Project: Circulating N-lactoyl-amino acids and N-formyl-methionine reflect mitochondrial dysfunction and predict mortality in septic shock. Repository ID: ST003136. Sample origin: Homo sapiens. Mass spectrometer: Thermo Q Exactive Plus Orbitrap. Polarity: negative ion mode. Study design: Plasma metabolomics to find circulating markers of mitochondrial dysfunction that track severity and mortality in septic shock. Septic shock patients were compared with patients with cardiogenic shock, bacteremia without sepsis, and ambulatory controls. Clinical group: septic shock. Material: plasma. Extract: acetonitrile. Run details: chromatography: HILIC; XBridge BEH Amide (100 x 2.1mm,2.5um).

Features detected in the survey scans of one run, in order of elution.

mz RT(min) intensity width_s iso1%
113.024 4.64 3.1e5 18 -
94.981 4.64 2.4e5 34 -
119.017 4.64 2.3e5 77 -
324.094 4.64 2.0e5 6 -
100.986 4.64 1.7e5 17 -
173.057 4.64 1.3e5 10 -
199.059 4.64 1.3e5 13 -
331.071 4.64 1.1e5 11 -
221.053 4.64 1.0e5 10 -
141.067 4.64 9.8e4 5 -
156.053 4.64 9.5e4 13 -
164.978 4.64 7.6e4 7 -
135.030 4.64 6.6e4 12 -
638.152 4.64 6.5e4 10 -
326.125 4.64 5.5e4 8 -
142.996 4.64 4.7e4 18 -
173.082 4.64 3.8e4 8 -
144.975 4.64 3.7e4 11 -
123.056 4.64 3.7e4 46 -
135.971 4.64 3.5e4 27 -
307.084 4.64 3.5e4 5 -
155.046 4.64 3.5e4 35 -
223.050 4.64 3.4e4 5 -
197.093 4.64 3.1e4 11 -
343.995 4.64 2.8e4 6 -
103.004 4.66 7.9e5 17 -
244.585 4.66 3.3e5 12 27
198.113 4.66 2.2e5 5 -
217.083 4.66 1.4e5 5 -
187.109 4.66 1.3e5 5 -
217.119 4.66 1.1e5 6 -
283.030 4.66 1.1e5 5 -
651.246 4.66 8.5e4 5 -
197.056 4.66 8.3e4 11 -
192.030 4.66 8.1e4 5 -
178.072 4.66 7.8e4 5 -
159.077 4.66 7.7e4 7 -
210.077 4.66 7.7e4 5 -
182.989 4.66 7.0e4 7 -
320.131 4.66 5.2e4 12 -
202.109 4.66 4.6e4 5 -
192.088 4.66 4.3e4 10 -
152.048 4.66 4.2e4 8 -
226.058 4.66 3.9e4 7 -
483.151 4.66 3.6e4 7 -
637.267 4.66 3.3e4 8 -
317.092 4.66 3.2e4 8 -
158.046 4.66 2.7e4 19 -
139.026 4.68 7.7e5 6 -
199.969 4.68 7.6e5 5 -
204.014 4.68 2.1e5 6 -
199.098 4.68 7.4e4 11 -
246.125 4.68 6.8e4 10 -
201.965 4.68 6.5e4 5 -
201.113 4.68 6.2e4 10 -
266.014 4.68 5.5e4 6 -
267.577 4.68 5.1e4 10 -
136.991 4.68 3.3e4 40 -
242.985 4.68 3.2e4 42 -
153.017 4.68 3.1e4 5 -
272.561 4.72 7.9e5 5 32
546.130 4.72 7.7e5 6 28
250.566 4.72 3.4e5 6 23
233.039 4.72 3.2e5 6 -
964.910 4.72 1.4e5 8 28
901.876 4.72 1.3e5 8 -
677.020 4.72 1.2e5 6 45
142.087 4.72 6.2e4 7 -
859.852 4.72 6.1e4 13 -
336.657 4.72 4.4e4 5 -
904.837 4.72 2.7e4 7 -
97.769 4.74 4.8e5 5 -
96.021 4.74 3.1e5 8 -
862.879 4.74 2.8e5 6 24
95.098 4.74 2.3e5 13 -
364.160 4.74 1.6e5 5 -
126.902 4.74 1.5e5 6 -
865.879 4.74 8.8e4 6 -
97.881 4.74 8.7e4 5 -
97.989 4.74 7.8e4 6 -
683.002 4.74 7.7e4 5 -
95.320 4.74 5.8e4 12 -
91.212 4.74 5.5e4 6 -
923.886 4.74 5.4e4 5 -
95.096 4.74 5.0e4 13 -
971.887 4.74 5.0e4 7 -
947.785 4.74 4.1e4 5 -
95.209 4.74 4.0e4 11 -
330.092 4.74 3.9e4 6 -
962.900 4.74 3.0e4 15 -
214.102 4.76 2.6e5 6 -
97.767 4.76 7.4e4 5 -
106.044 4.76 6.5e4 5 -
107.050 4.76 5.3e4 6 -
223.138 4.76 4.1e4 18 -
364.661 4.76 3.4e4 5 -
85.005 4.78 8.7e5 57 -
163.040 4.78 1.8e5 6 -
181.064 4.78 9.7e4 6 -
119.050 4.78 6.8e4 7 -
